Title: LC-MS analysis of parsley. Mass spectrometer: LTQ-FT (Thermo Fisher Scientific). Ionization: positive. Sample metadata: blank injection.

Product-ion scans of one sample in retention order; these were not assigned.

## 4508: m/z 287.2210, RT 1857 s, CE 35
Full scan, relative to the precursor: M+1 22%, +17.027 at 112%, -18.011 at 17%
BEGIN PEAKS
- 270.9581, 21
- 270.2732, 34
- 269.1745, 100
- 245.8049, 51
- 242.0851, 27
- 224.9882, 21
- 222.8184, 43
- 187.0121, 33
- 175.0486, 83
- 163.1675, 21
END PEAKS

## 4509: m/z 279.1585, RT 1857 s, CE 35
BEGIN PEAKS
- 261.1914, 11
- 251.2811, 5
- 238.0143, 4
- 233.2287, 3
- 221.2662, 4
- 204.8641, 100
- 201.1636, 2
- 166.9141, 11
- 148.8963, 40
- 144.9271, 2
END PEAKS

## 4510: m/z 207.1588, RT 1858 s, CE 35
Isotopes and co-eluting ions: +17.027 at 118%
BEGIN PEAKS
- 189.1389, 10
- 178.9484, 2
- 165.9553, 4
- 161.1562, 2
- 151.0111, 100
- 145.0403, 32
- 132.9884, 48
- 123.1549, 2
- 100.9769, 2
- 88.8642, 26
END PEAKS

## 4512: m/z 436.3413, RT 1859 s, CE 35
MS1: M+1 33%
BEGIN PEAKS
- 390.9427, 100
- 148.9788, 3
END PEAKS

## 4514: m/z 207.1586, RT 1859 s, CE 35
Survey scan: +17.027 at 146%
BEGIN PEAKS
- 189.0908, 11
- 178.9093, 2
- 165.8914, 2
- 161.0616, 2
- 151.0215, 100
- 145.0817, 34
- 133.0209, 49
- 118.9705, 1
- 100.9015, 3
- 89.0398, 21
END PEAKS

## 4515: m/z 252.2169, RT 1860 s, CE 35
BEGIN PEAKS
- 235.2589, 3
- 234.0372, 25
- 224.2029, 8
- 210.8973, 18
- 207.1480, 100
- 189.0564, 4
- 179.0743, 3
- 175.2137, 3
- 151.0039, 4
- 117.8897, 2
END PEAKS

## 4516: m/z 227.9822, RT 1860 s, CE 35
BEGIN PEAKS
- 211.0765, 2
- 210.1123, 5
- 208.9113, 7
- 191.0219, 2
- 186.9083, 100
- 169.0897, 1
- 94.9781, 1
END PEAKS

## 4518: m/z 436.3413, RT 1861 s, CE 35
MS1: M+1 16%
BEGIN PEAKS
- 391.2399, 100
- 278.9061, 3
- 167.0243, 1
- 149.0544, 6
END PEAKS

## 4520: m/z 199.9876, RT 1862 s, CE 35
BEGIN PEAKS
- 183.0913, 3
- 182.0504, 4
- 158.8589, 100
- 122.1252, 2
- 112.0122, 2
- 110.8600, 3
- 97.9588, 3
- 94.0173, 1
- 84.0119, 2
- 70.0694, 2
END PEAKS

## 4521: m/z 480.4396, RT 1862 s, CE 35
BEGIN PEAKS
- 464.8474, 30
- 450.9073, 84
- 444.2865, 69
- 398.7473, 73
- 383.7750, 60
- 383.0363, 100
- 380.9596, 53
- 335.8680, 59
- 298.9729, 54
- 246.9159, 55
END PEAKS

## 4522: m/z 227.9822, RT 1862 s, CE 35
BEGIN PEAKS
- 211.0312, 2
- 210.1000, 12
- 209.0056, 8
- 191.1643, 2
- 186.9493, 100
- 168.9881, 2
- 165.1990, 1
- 135.1575, 2
- 95.0670, 2
END PEAKS

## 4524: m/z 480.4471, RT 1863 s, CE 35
BEGIN PEAKS
- 471.7911, 56
- 445.0836, 10
- 438.9146, 26
- 437.9360, 13
- 435.8808, 6
- 423.9369, 100
- 420.1352, 32
- 419.2104, 10
- 383.9683, 17
- 293.7066, 9
END PEAKS

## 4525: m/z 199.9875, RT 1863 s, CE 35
BEGIN PEAKS
- 183.0241, 2
- 182.0106, 3
- 181.1632, 2
- 158.9620, 100
- 111.9170, 2
- 111.0270, 4
- 97.9675, 1
- 83.9666, 2
- 82.9496, 1
- 69.0266, 2
END PEAKS

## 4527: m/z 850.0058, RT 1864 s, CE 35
BEGIN PEAKS
- 832.0781, 12
- 830.3838, 20
- 813.6181, 17
- 806.2236, 35
- 789.9399, 15
- 766.6068, 100
- 727.8426, 44
- 640.6143, 27
- 541.3747, 50
END PEAKS

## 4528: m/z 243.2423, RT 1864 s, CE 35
BEGIN PEAKS
- 225.1252, 89
- 215.1279, 12
- 201.9894, 41
- 201.0216, 18
- 199.0054, 4
- 198.1077, 100
- 171.0774, 9
- 169.0494, 5
- 152.9762, 3
- 141.9993, 7
END PEAKS

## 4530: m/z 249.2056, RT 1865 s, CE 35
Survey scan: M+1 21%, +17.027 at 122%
BEGIN PEAKS
- 230.9795, 10
- 221.1028, 1
- 213.0759, 1
- 193.1600, 3
- 174.9627, 9
- 173.0193, 100
- 132.8361, 1
- 116.9050, 11
- 114.8466, 31
- 100.9892, 6
END PEAKS

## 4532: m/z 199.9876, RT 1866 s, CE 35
BEGIN PEAKS
- 183.0859, 2
- 182.0945, 5
- 176.8591, 2
- 163.1099, 2
- 158.8494, 100
- 121.9417, 2
- 111.0616, 5
- 97.9381, 2
- 84.0758, 1
- 80.8837, 2
END PEAKS

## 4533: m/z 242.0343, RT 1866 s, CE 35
BEGIN PEAKS
- 225.1965, 15
- 224.0293, 54
- 223.0858, 50
- 218.7565, 6
- 205.2194, 22
- 200.7954, 100
- 195.8830, 10
- 125.9570, 6
- 123.0759, 14
- 120.9827, 8
END PEAKS

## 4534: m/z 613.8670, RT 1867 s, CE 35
BEGIN PEAKS
- 597.3516, 53
- 595.5422, 21
- 586.0423, 100
- 489.9442, 33
- 356.3566, 23
END PEAKS

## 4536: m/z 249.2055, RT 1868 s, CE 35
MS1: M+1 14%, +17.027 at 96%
BEGIN PEAKS
- 231.0071, 10
- 220.9992, 2
- 202.9413, 2
- 193.2153, 3
- 174.9535, 8
- 173.0494, 100
- 132.9508, 2
- 116.9811, 11
- 114.9009, 30
- 101.0313, 5
END PEAKS

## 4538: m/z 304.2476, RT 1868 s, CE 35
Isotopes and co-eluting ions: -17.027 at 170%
BEGIN PEAKS
- 291.2647, 8
- 286.7383, 100
- 285.7817, 10
- 262.9024, 43
- 259.0891, 7
- 245.1114, 7
- 240.8962, 4
- 198.9720, 7
- 183.1801, 3
- 110.9979, 4
END PEAKS

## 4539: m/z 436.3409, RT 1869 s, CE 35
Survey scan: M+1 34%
BEGIN PEAKS
- 422.8149, 3
- 418.8841, 4
- 401.3343, 4
- 395.4088, 2
- 392.2369, 100
- 374.4164, 3
- 373.6894, 3
- 279.8344, 4
- 261.9129, 4
- 148.9060, 3
END PEAKS

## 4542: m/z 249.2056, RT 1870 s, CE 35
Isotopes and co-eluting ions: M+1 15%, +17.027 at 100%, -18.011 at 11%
BEGIN PEAKS
- 231.0025, 11
- 221.0616, 1
- 203.0740, 2
- 193.1058, 1
- 174.9234, 7
- 172.9889, 100
- 159.1184, 2
- 135.1542, 1
- 116.9658, 10
- 115.0278, 22
END PEAKS

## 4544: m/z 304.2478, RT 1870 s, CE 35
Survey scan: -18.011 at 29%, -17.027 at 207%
BEGIN PEAKS
- 286.8422, 100
- 285.9969, 21
- 280.7312, 13
- 263.9133, 9
- 262.9527, 56
- 259.0608, 11
- 257.9292, 16
- 240.0213, 5
- 227.0359, 6
- 198.9377, 7
END PEAKS

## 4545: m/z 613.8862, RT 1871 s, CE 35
BEGIN PEAKS
- 599.0795, 42
- 597.3155, 22
- 596.6098, 78
- 577.7821, 29
- 555.6824, 100
- 541.5690, 48
- 516.2896, 71
- 422.1124, 26
END PEAKS

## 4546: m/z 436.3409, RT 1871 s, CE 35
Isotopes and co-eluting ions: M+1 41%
BEGIN PEAKS
- 418.9011, 4
- 414.0106, 2
- 396.0597, 5
- 393.9510, 3
- 391.9693, 100
- 390.8850, 10
- 346.9856, 2
- 301.2708, 2
- 279.8454, 3
- 149.0227, 3
END PEAKS

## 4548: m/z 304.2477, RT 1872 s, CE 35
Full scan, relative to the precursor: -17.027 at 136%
BEGIN PEAKS
- 287.1595, 70
- 285.6898, 20
- 280.7050, 16
- 264.0589, 14
- 262.8910, 100
- 259.7437, 9
- 259.0684, 27
- 241.0347, 21
- 198.8426, 34
- 168.9712, 11
END PEAKS

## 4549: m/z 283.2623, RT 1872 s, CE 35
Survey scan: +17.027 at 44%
BEGIN PEAKS
- 265.2039, 100
- 247.2458, 45
- 241.1588, 11
- 165.0349, 8
- 163.1292, 13
- 149.1250, 21
- 135.0523, 18
- 122.9701, 9
- 109.1119, 10
- 95.0418, 26
END PEAKS

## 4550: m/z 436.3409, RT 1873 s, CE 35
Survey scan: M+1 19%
BEGIN PEAKS
- 419.1689, 6
- 407.2387, 2
- 395.9566, 10
- 392.0051, 100
- 391.2396, 25
- 363.8140, 3
- 280.0527, 5
- 225.0617, 2
- 150.0505, 4
- 149.0173, 3
END PEAKS

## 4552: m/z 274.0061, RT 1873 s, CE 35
BEGIN PEAKS
- 256.1353, 100
- 255.1925, 72
- 232.9360, 81
- 229.1385, 21
- 227.2355, 18
- 214.7980, 67
- 189.2353, 27
- 185.0031, 20
- 177.0790, 25
- 163.0575, 20
END PEAKS

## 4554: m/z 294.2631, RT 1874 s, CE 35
BEGIN PEAKS
- 276.1843, 4
- 253.0418, 4
- 249.1660, 100
- 231.1700, 2
- 173.1707, 2
END PEAKS

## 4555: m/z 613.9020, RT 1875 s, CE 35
BEGIN PEAKS
- 598.1783, 31
- 596.6221, 26
- 595.7643, 43
- 583.7718, 95
- 567.1111, 76
- 516.2763, 42
- 496.5641, 38
- 419.0825, 100
- 394.3632, 36
- 283.1461, 38
END PEAKS

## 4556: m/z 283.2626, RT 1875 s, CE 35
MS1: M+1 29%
BEGIN PEAKS
- 265.2202, 100
- 247.2887, 44
- 163.1586, 12
- 149.1554, 17
- 137.1362, 8
- 135.0319, 20
- 123.0166, 10
- 121.0690, 8
- 109.0298, 13
- 94.9849, 15
END PEAKS

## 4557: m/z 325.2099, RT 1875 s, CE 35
BEGIN PEAKS
- 309.1387, 1
- 307.1635, 4
- 279.9260, 2
- 278.8763, 2
- 269.1796, 100
- 268.1547, 47
- 213.1396, 3
- 212.1086, 3
END PEAKS

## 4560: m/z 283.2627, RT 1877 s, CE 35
BEGIN PEAKS
- 266.9180, 6
- 265.2457, 100
- 247.2450, 43
- 241.1569, 7
- 149.0420, 15
- 135.0862, 12
- 123.0097, 9
- 121.0728, 6
- 109.0761, 12
- 95.0219, 18
END PEAKS

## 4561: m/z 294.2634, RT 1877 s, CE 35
BEGIN PEAKS
- 276.1260, 2
- 249.0466, 100
- 230.8572, 2
- 173.0542, 1
END PEAKS

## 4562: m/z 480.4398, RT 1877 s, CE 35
BEGIN PEAKS
- 466.1835, 77
- 461.9765, 100
- 456.8768, 59
- 438.5015, 19
- 433.9913, 73
- 393.1291, 30
- 292.8815, 26
- 253.8534, 20
- 183.1811, 21
- 182.0898, 18
END PEAKS

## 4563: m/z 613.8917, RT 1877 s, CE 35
BEGIN PEAKS
- 596.0295, 100
- 590.3928, 81
- 568.1829, 13
- 567.5105, 35
- 541.8947, 32
- 526.9725, 30
- 498.1495, 32
- 358.2577, 36
- 344.0981, 37
- 269.0955, 22
END PEAKS

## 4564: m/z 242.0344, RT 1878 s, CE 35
BEGIN PEAKS
- 224.1511, 33
- 218.8865, 4
- 200.8126, 100
- 196.1229, 6
- 135.0003, 5
- 121.0147, 8
- 112.8949, 6
- 109.0672, 5
- 107.0935, 5
- 96.9353, 5
END PEAKS

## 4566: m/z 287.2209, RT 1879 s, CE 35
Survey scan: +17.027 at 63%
BEGIN PEAKS
- 270.9733, 27
- 269.1385, 100
- 251.2480, 28
- 224.8943, 33
- 222.9453, 21
- 199.2391, 20
- 176.9468, 30
- 174.9780, 49
- 149.0681, 20
- 124.8949, 16
END PEAKS

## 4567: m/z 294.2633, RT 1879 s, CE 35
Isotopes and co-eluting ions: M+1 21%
BEGIN PEAKS
- 277.1588, 2
- 276.1799, 5
- 253.0109, 2
- 248.9649, 100
- 172.9331, 2
END PEAKS

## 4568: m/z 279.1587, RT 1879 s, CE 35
BEGIN PEAKS
- 261.1441, 12
- 235.0804, 4
- 222.8057, 3
- 221.1112, 2
- 208.9984, 2
- 204.9771, 100
- 176.8720, 3
- 166.9959, 14
- 148.9939, 38
- 121.1376, 2
END PEAKS

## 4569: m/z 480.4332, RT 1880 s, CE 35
BEGIN PEAKS
- 462.4859, 66
- 461.8498, 56
- 438.8253, 100
- 434.1312, 70
- 420.9126, 52
- 416.0839, 80
- 409.0221, 21
- 231.1179, 29
END PEAKS

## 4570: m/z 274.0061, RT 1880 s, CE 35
BEGIN PEAKS
- 256.0900, 59
- 238.1971, 16
- 232.9819, 31
- 217.1291, 100
- 211.1197, 31
- 187.1849, 26
- 164.0225, 13
- 163.1921, 18
- 148.9911, 34
- 122.8826, 15
END PEAKS

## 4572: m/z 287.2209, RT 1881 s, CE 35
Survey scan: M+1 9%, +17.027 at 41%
BEGIN PEAKS
- 270.3110, 16
- 269.1119, 100
- 245.9597, 28
- 225.0514, 51
- 222.9155, 27
- 213.0431, 13
- 199.0703, 11
- 187.0761, 50
- 174.9675, 54
- 149.0661, 13
END PEAKS

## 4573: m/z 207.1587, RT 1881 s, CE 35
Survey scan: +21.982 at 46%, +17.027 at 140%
BEGIN PEAKS
- 190.1149, 2
- 189.1546, 9
- 165.9842, 2
- 165.1708, 2
- 151.0888, 100
- 145.0602, 28
- 133.0447, 44
- 107.1121, 2
- 100.9957, 1
- 89.0368, 20
END PEAKS

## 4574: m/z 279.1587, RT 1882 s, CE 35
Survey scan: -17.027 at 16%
BEGIN PEAKS
- 261.1196, 21
- 250.9973, 4
- 243.2599, 3
- 237.8293, 8
- 219.1498, 3
- 204.9422, 100
- 166.9393, 5
- 148.9890, 32
- 134.8784, 3
- 122.9814, 3
END PEAKS

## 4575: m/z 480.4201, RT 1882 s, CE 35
BEGIN PEAKS
- 457.0481, 32
- 450.1272, 24
- 444.9988, 26
- 438.9717, 24
- 377.9529, 100
- 373.1031, 45
- 321.1296, 25
- 198.2466, 20
END PEAKS

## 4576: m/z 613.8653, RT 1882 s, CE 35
BEGIN PEAKS
- 599.3478, 100
- 597.4369, 48
- 567.7883, 34
- 540.6787, 23
- 526.9658, 25
- 523.1503, 28
- 473.1519, 48
- 357.2690, 17
END PEAKS

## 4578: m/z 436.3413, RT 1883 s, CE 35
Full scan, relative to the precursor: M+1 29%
BEGIN PEAKS
- 419.0589, 2
- 391.0724, 100
- 390.3069, 3
- 278.9205, 2
- 148.9505, 3
END PEAKS

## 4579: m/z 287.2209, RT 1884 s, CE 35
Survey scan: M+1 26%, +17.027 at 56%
BEGIN PEAKS
- 269.0967, 100
- 245.8069, 30
- 242.0320, 19
- 229.1786, 20
- 225.0566, 39
- 223.0593, 37
- 198.9254, 35
- 188.9167, 18
- 187.0862, 35
- 174.9597, 61
END PEAKS

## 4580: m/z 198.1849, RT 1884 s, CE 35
BEGIN PEAKS
- 128.1031, 34
- 121.0614, 51
- 114.0383, 33
- 106.9966, 53
- 99.9488, 32
- 96.8756, 87
- 93.0256, 36
- 83.0425, 100
- 80.8985, 44
- 69.0101, 44
END PEAKS

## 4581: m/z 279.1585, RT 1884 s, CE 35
BEGIN PEAKS
- 261.0519, 28
- 243.2794, 7
- 237.8641, 14
- 237.2077, 7
- 232.9803, 8
- 223.0254, 11
- 178.9548, 6
- 166.9991, 17
- 149.0049, 100
- 146.8867, 10
END PEAKS

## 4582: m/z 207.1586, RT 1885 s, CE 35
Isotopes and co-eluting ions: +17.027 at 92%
BEGIN PEAKS
- 189.1090, 9
- 179.0326, 2
- 161.0404, 2
- 151.0567, 100
- 147.1559, 2
- 145.0608, 34
- 133.0661, 54
- 122.9883, 2
- 107.0831, 2
- 88.9468, 22
END PEAKS

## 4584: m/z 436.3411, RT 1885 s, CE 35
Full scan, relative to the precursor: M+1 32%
BEGIN PEAKS
- 418.0292, 1
- 391.1045, 100
- 390.4350, 16
- 278.9877, 1
- 260.7537, 1
- 149.0291, 3
END PEAKS

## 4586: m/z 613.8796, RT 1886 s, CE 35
BEGIN PEAKS
- 598.9485, 21
- 596.2332, 87
- 567.8104, 67
- 555.9490, 30
- 508.1046, 41
- 491.8202, 46
- 438.3868, 100
- 320.1911, 29
END PEAKS

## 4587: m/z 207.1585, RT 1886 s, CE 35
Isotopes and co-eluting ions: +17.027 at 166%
BEGIN PEAKS
- 191.1203, 2
- 189.1383, 10
- 165.9146, 2
- 165.0849, 1
- 161.1522, 2
- 150.9989, 100
- 147.1077, 1
- 145.0453, 27
- 133.0462, 46
- 88.8842, 22
END PEAKS

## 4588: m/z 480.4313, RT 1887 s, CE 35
BEGIN PEAKS
- 472.0273, 62
- 462.7221, 74
- 457.3722, 72
- 453.1400, 80
- 421.1006, 38
- 414.0357, 100
- 382.3231, 25
- 380.9227, 41
- 266.9950, 43
- 235.1082, 38
END PEAKS

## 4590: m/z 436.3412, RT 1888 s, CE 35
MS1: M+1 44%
BEGIN PEAKS
- 391.0361, 100
- 390.3574, 11
- 278.7418, 3
- 148.9456, 4
END PEAKS

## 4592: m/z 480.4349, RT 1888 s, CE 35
BEGIN PEAKS
- 465.2852, 63
- 463.5076, 42
- 461.8672, 43
- 456.4963, 29
- 435.0102, 68
- 434.2105, 24
- 420.1913, 26
- 417.3247, 77
- 406.2873, 100
- 306.1326, 24
END PEAKS

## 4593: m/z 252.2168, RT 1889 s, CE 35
BEGIN PEAKS
- 238.0890, 3
- 237.1326, 3
- 234.0106, 16
- 228.8792, 3
- 224.1270, 4
- 210.9534, 18
- 207.1454, 100
- 174.1304, 2
- 151.0776, 7
- 102.0714, 3
END PEAKS

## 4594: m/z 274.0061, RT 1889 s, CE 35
BEGIN PEAKS
- 256.1693, 100
- 255.1811, 69
- 245.9644, 7
- 239.2177, 12
- 232.7960, 57
- 217.2736, 35
- 207.1629, 16
- 191.1945, 8
- 161.8998, 13
- 156.9788, 8
END PEAKS

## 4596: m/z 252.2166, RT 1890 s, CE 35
BEGIN PEAKS
- 235.1443, 2
- 234.1224, 22
- 229.0982, 3
- 224.1656, 2
- 210.9857, 24
- 207.1321, 100
- 188.9529, 2
- 150.9790, 5
- 117.9274, 2
- 117.0147, 4
END PEAKS

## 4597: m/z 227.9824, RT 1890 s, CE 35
BEGIN PEAKS
- 211.0131, 2
- 209.9345, 13
- 208.9772, 6
- 192.1480, 1
- 191.1624, 3
- 186.9379, 100
- 182.0554, 2
- 168.8623, 2
- 130.0229, 1
- 109.0585, 2
END PEAKS

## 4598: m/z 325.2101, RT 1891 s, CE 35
BEGIN PEAKS
- 307.1311, 3
- 283.1213, 1
- 279.9938, 3
- 278.8629, 3
- 269.1675, 100
- 268.1796, 36
- 267.1676, 1
- 213.0845, 3
- 212.0867, 1
END PEAKS

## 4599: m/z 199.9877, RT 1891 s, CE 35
BEGIN PEAKS
- 183.0240, 3
- 181.9503, 4
- 181.0543, 2
- 176.8134, 2
- 158.8686, 100
- 110.9795, 3
- 96.9929, 2
- 95.9929, 1
- 83.9890, 2
- 68.9052, 2
END PEAKS

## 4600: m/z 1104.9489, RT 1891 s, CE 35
BEGIN PEAKS
- 1074.5280, 100
- 687.0634, 94
END PEAKS

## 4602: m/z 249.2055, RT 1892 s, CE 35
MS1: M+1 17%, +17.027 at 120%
BEGIN PEAKS
- 231.1799, 6
- 221.1518, 2
- 203.0514, 3
- 190.9428, 1
- 174.9441, 7
- 172.9962, 100
- 133.0122, 2
- 116.9684, 11
- 114.8914, 32
- 101.0459, 5
END PEAKS

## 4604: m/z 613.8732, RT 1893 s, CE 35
BEGIN PEAKS
- 596.4603, 52
- 595.5412, 27
- 576.6468, 57
- 570.4979, 100
- 554.6205, 56
- 552.0551, 59
- 395.1243, 42
END PEAKS

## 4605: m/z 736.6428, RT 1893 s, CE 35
BEGIN PEAKS
- 718.1822, 100
- 691.4108, 36
END PEAKS

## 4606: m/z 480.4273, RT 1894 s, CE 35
BEGIN PEAKS
- 463.3576, 66
- 461.8971, 99
- 459.7324, 100
- 453.2219, 39
- 442.7336, 70
- 425.0888, 66
- 394.1480, 59
- 379.9012, 42
- 379.1808, 39
- 306.6939, 64
END PEAKS

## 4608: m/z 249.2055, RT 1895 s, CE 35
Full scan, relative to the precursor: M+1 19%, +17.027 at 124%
BEGIN PEAKS
- 230.9082, 10
- 221.0315, 1
- 207.1051, 1
- 203.0595, 2
- 193.0399, 2
- 175.0606, 7
- 173.0288, 100
- 116.9641, 12
- 114.8910, 33
- 101.0317, 6
END PEAKS

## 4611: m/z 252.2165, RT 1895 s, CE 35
BEGIN PEAKS
- 235.0869, 7
- 234.0965, 20
- 228.8700, 9
- 216.8844, 2
- 211.0331, 21
- 209.0691, 2
- 207.0633, 100
- 194.0546, 2
- 189.0679, 2
- 139.9803, 2
END PEAKS

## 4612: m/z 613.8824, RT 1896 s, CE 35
BEGIN PEAKS
- 598.6357, 27
- 597.3813, 49
- 596.3384, 45
- 572.8445, 43
- 569.9265, 37
- 567.7281, 41
- 554.9515, 28
- 454.9648, 19
- 353.3982, 100
- 312.3231, 41
END PEAKS

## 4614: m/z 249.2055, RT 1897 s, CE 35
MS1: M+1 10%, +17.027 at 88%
BEGIN PEAKS
- 230.9459, 11
- 203.1097, 2
- 193.1447, 3
- 191.0547, 1
- 175.0631, 8
- 173.0658, 100
- 159.0812, 1
- 116.9386, 13
- 114.8632, 36
- 100.9472, 6
END PEAKS

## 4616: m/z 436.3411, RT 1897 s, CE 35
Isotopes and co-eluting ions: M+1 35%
BEGIN PEAKS
- 419.2195, 2
- 396.3395, 3
- 392.1107, 100
- 391.2791, 19
- 390.3100, 2
- 373.6805, 3
- 332.8201, 2
- 277.0376, 2
- 275.1446, 4
- 261.7360, 3
END PEAKS

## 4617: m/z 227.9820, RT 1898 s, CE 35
BEGIN PEAKS
- 210.1378, 9
- 209.1697, 7
- 192.1127, 1
- 191.1430, 2
- 186.9075, 100
- 182.9736, 1
- 181.8921, 2
- 151.0149, 2
END PEAKS

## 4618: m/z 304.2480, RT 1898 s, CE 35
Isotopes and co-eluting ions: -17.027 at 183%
BEGIN PEAKS
- 286.8558, 100
- 285.9296, 19
- 280.7477, 4
- 263.8571, 6
- 262.7609, 25
- 258.1480, 9
- 240.9862, 3
- 240.0565, 4
- 232.0399, 5
- 199.1725, 15
END PEAKS

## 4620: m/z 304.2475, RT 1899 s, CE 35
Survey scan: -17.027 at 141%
BEGIN PEAKS
- 287.0006, 100
- 286.1647, 83
- 283.8603, 5
- 280.8537, 24
- 263.7880, 12
- 262.8945, 58
- 257.8885, 20
- 245.1034, 16
- 241.0998, 9
- 199.0641, 9
END PEAKS

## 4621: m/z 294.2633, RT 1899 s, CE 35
BEGIN PEAKS
- 277.1118, 2
- 276.0795, 3
- 252.8863, 2
- 252.2559, 2
- 249.0425, 100
- 230.9868, 2
- 172.9978, 3
END PEAKS

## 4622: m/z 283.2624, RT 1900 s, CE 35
BEGIN PEAKS
- 267.1967, 12
- 265.3195, 100
- 247.1902, 64
- 177.1465, 9
- 165.1890, 9
- 149.1234, 20
- 135.0870, 24
- 123.0696, 12
- 108.9887, 13
- 94.9433, 28
END PEAKS

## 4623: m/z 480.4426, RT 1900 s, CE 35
BEGIN PEAKS
- 471.3716, 23
- 467.1873, 54
- 464.5074, 65
- 463.1281, 24
- 462.1727, 36
- 453.9560, 27
- 444.4174, 100
- 442.2211, 26
- 348.1621, 50
- 345.9466, 56
END PEAKS

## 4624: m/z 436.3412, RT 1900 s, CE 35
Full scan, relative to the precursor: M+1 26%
BEGIN PEAKS
- 419.0520, 2
- 396.8806, 2
- 396.0572, 10
- 392.0423, 100
- 391.2682, 47
- 378.0185, 5
- 339.1969, 3
- 300.8494, 2
- 238.1162, 3
- 149.1807, 10
END PEAKS

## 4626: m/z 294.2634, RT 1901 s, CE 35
BEGIN PEAKS
- 276.1183, 5
- 252.7401, 1
- 249.1665, 100
- 194.1919, 1
- 173.0688, 3
END PEAKS

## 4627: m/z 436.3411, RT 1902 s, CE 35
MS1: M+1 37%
BEGIN PEAKS
- 428.4976, 4
- 424.7099, 3
- 419.0642, 3
- 405.7617, 5
- 396.1936, 1
- 392.1245, 100
- 391.3681, 27
- 376.9574, 1
- 369.0287, 1
- 280.1698, 3
END PEAKS

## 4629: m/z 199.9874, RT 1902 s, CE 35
BEGIN PEAKS
- 182.0789, 5
- 181.0994, 3
- 158.9001, 100
- 122.1252, 3
- 112.0605, 3
- 110.9856, 2
- 108.0526, 2
- 98.0860, 2
- 83.9578, 2
- 82.9937, 4
END PEAKS

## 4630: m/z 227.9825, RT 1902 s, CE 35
BEGIN PEAKS
- 211.0461, 2
- 210.1038, 7
- 209.1197, 6
- 193.1440, 1
- 191.0880, 3
- 186.9317, 100
- 134.9099, 2
- 109.0194, 2
- 101.8971, 2
- 96.9888, 1
END PEAKS

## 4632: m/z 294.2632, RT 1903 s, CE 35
BEGIN PEAKS
- 276.9967, 1
- 275.9677, 5
- 252.9855, 2
- 249.0645, 100
- 231.0449, 2
- 172.9488, 2
END PEAKS

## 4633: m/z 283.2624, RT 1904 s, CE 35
BEGIN PEAKS
- 265.2227, 100
- 241.1789, 7
- 169.0413, 7
- 165.0605, 6
- 163.1534, 5
- 149.0690, 19
- 135.0310, 16
- 122.9558, 6
- 108.9599, 9
- 95.0329, 14
END PEAKS

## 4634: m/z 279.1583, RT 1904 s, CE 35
BEGIN PEAKS
- 261.0710, 17
- 243.1123, 3
- 238.1001, 3
- 233.1430, 3
- 221.2287, 4
- 204.8617, 100
- 204.1881, 4
- 201.1609, 2
- 166.9270, 10
- 148.9562, 34
END PEAKS

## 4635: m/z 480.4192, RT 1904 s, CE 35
BEGIN PEAKS
- 463.2294, 60
- 462.3688, 46
- 435.7499, 79
- 434.1691, 72
- 418.7416, 52
- 382.9562, 30
- 353.8712, 30
- 350.1985, 31
- 347.2052, 100
- 279.7168, 22
END PEAKS

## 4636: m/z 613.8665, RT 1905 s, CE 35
BEGIN PEAKS
- 595.8311, 37
- 586.7990, 57
- 567.7603, 100
- 533.0831, 64
- 491.0715, 37
- 446.1799, 40
- 390.1431, 43
END PEAKS

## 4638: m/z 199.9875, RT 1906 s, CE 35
BEGIN PEAKS
- 183.1419, 2
- 182.0932, 4
- 181.1375, 2
- 176.8264, 2
- 158.9747, 100
- 112.0615, 2
- 111.1281, 3
- 99.8716, 2
- 84.0273, 2
- 82.9932, 3
END PEAKS

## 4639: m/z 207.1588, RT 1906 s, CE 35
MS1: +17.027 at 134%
BEGIN PEAKS
- 191.0953, 2
- 189.0651, 9
- 164.9289, 2
- 163.1147, 2
- 151.1161, 100
- 145.0530, 38
- 133.0588, 69
- 119.0203, 4
- 100.9259, 3
- 88.9865, 22
END PEAKS

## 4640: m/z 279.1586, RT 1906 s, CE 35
BEGIN PEAKS
- 261.1670, 10
- 237.8108, 8
- 223.1803, 2
- 221.1333, 3
- 204.9167, 100
- 201.1238, 3
- 166.9384, 9
- 149.0063, 32
- 147.0074, 2
- 123.0545, 3
END PEAKS

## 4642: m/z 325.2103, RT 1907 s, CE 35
BEGIN PEAKS
- 307.1079, 4
- 280.0903, 3
- 278.9323, 3
- 269.1236, 100
- 268.1740, 53
- 213.0789, 3
- 212.0835, 2
- 185.1252, 1
END PEAKS

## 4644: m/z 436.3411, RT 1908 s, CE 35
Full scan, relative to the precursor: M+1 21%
BEGIN PEAKS
- 391.1171, 100
- 278.8930, 2
- 260.8096, 2
- 260.1349, 1
- 148.9786, 4
END PEAKS

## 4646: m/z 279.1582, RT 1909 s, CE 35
BEGIN PEAKS
- 261.2747, 58
- 237.8777, 11
- 237.2299, 20
- 233.0634, 14
- 221.2210, 18
- 218.8613, 9
- 203.1141, 12
- 201.0207, 11
- 167.0202, 49
- 148.9969, 100
END PEAKS

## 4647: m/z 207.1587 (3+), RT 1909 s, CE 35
BEGIN PEAKS
- 189.0983, 9
- 165.9181, 2
- 161.1062, 2
- 151.0615, 100
- 146.9587, 1
- 145.0920, 28
- 133.0312, 50
- 118.9220, 2
- 100.9975, 3
- 88.9861, 19
END PEAKS

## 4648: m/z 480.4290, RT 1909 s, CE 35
BEGIN PEAKS
- 463.1847, 97
- 461.7810, 100
- 436.0167, 23
- 434.8860, 40
- 424.3486, 27
- 419.7956, 32
- 387.7998, 13
- 290.7368, 15
- 287.6952, 21
- 198.1137, 37
END PEAKS

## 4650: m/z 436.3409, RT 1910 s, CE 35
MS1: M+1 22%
BEGIN PEAKS
- 391.0616, 100
- 390.3193, 4
- 278.9842, 2
- 149.0498, 3
END PEAKS

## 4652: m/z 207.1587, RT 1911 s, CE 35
BEGIN PEAKS
- 189.0945, 7
- 165.9793, 3
- 150.9877, 100
- 145.0525, 35
- 137.0861, 3
- 133.0680, 49
- 122.9244, 2
- 119.0164, 3
- 104.9974, 2
- 88.8925, 25
END PEAKS

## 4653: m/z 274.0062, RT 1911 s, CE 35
BEGIN PEAKS
- 256.2180, 83
- 232.9258, 100
- 230.0372, 31
- 217.1739, 34
- 215.9762, 50
- 214.7718, 22
- 211.1618, 27
- 196.0864, 31
- 163.0624, 34
- 134.1538, 45
END PEAKS

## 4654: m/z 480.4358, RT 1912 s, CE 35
BEGIN PEAKS
- 463.0610, 25
- 462.2343, 46
- 452.1564, 64
- 441.9763, 25
- 434.1721, 25
- 416.9391, 56
- 392.9373, 59
- 382.1213, 44
- 353.0583, 38
- 314.2731, 100
END PEAKS

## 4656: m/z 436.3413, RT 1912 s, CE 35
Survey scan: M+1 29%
BEGIN PEAKS
- 418.6666, 1
- 392.7558, 1
- 390.9656, 100
- 278.9950, 2
- 260.7056, 2
- 148.8619, 2
END PEAKS

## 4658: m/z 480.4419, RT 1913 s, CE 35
BEGIN PEAKS
- 464.1520, 24
- 462.8067, 26
- 449.9160, 54
- 438.8013, 100
- 436.2205, 21
- 435.0125, 45
- 418.0882, 16
- 346.0591, 24
- 226.0088, 22
- 223.1360, 40
END PEAKS

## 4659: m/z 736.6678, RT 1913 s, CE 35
BEGIN PEAKS
- 719.7759, 81
- 710.3904, 100
- 692.8118, 40
- 690.0413, 23
END PEAKS

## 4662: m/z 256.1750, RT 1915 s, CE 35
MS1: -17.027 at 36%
BEGIN PEAKS
- 239.0918, 100
- 238.0993, 30
- 233.0065, 2
- 220.1278, 3
- 214.9459, 9
- 213.9673, 5
- 182.1496, 2
- 157.0468, 3
- 131.1045, 4
- 102.0884, 3
END PEAKS

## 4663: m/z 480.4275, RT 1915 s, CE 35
BEGIN PEAKS
- 461.2146, 49
- 446.3844, 27
- 445.2798, 63
- 444.1346, 92
- 435.1775, 100
- 434.1230, 25
- 406.8152, 50
- 379.2714, 51
- 318.6852, 73
END PEAKS

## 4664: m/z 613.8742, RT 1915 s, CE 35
BEGIN PEAKS
- 604.6662, 100
- 597.4551, 44
- 595.8893, 34
- 569.5439, 24
- 485.4457, 27
- 357.2027, 34
- 287.1047, 32
END PEAKS

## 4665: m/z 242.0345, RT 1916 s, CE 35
BEGIN PEAKS
- 225.0931, 9
- 224.1583, 59
- 223.1722, 34
- 205.2504, 44
- 200.9689, 100
- 196.1214, 14
- 183.1668, 17
- 157.1489, 10
- 135.1322, 13
- 129.0932, 14
END PEAKS

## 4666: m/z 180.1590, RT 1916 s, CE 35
BEGIN PEAKS
- 163.0079, 100
- 161.9390, 70
- 151.9648, 9
- 139.9137, 3
- 138.9196, 36
- 137.9351, 94
- 134.1614, 4
- 112.8495, 5
- 95.9985, 6
- 59.9804, 6
END PEAKS

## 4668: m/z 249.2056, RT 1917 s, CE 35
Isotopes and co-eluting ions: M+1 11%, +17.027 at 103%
BEGIN PEAKS
- 231.0391, 9
- 203.1269, 2
- 193.0914, 3
- 181.1851, 1
- 174.9642, 6
- 173.0327, 100
- 158.9574, 2
- 116.9153, 13
- 114.9357, 29
- 100.8730, 5
END PEAKS

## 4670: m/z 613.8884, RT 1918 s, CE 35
BEGIN PEAKS
- 596.1361, 22
- 592.8049, 16
- 568.1437, 100
- 459.6944, 27
- 422.1573, 18
- 401.7577, 22
- 359.2822, 27
- 355.9313, 22
- 326.0662, 17
- 269.0282, 25
END PEAKS

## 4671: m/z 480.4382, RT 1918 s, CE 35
BEGIN PEAKS
- 463.0349, 25
- 462.0477, 25
- 436.7943, 100
- 434.9716, 37
- 420.8752, 36
- 406.7536, 31
- 382.2230, 25
- 381.1450, 29
- 373.9496, 59
- 232.0754, 28
END PEAKS

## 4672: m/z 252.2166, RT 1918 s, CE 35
BEGIN PEAKS
- 238.1163, 2
- 236.7905, 2
- 234.0136, 19
- 224.8257, 2
- 210.9742, 20
- 207.0938, 100
- 168.0408, 2
- 150.9676, 3
- 135.8329, 1
- 118.0526, 2
END PEAKS

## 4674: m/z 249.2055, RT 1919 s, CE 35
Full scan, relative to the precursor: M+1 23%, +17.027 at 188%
BEGIN PEAKS
- 230.9791, 10
- 193.1303, 2
- 191.1492, 1
- 174.8179, 11
- 172.9290, 100
- 159.0419, 2
- 133.0343, 2
- 116.9097, 9
- 114.9356, 33
- 100.9234, 8
END PEAKS

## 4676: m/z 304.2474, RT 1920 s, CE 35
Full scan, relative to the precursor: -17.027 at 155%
BEGIN PEAKS
- 286.9733, 54
- 285.9654, 28
- 281.7693, 2
- 268.9576, 3
- 263.9984, 8
- 262.9630, 100
- 258.1732, 6
- 240.9661, 5
- 218.9223, 3
- 198.8768, 4
END PEAKS
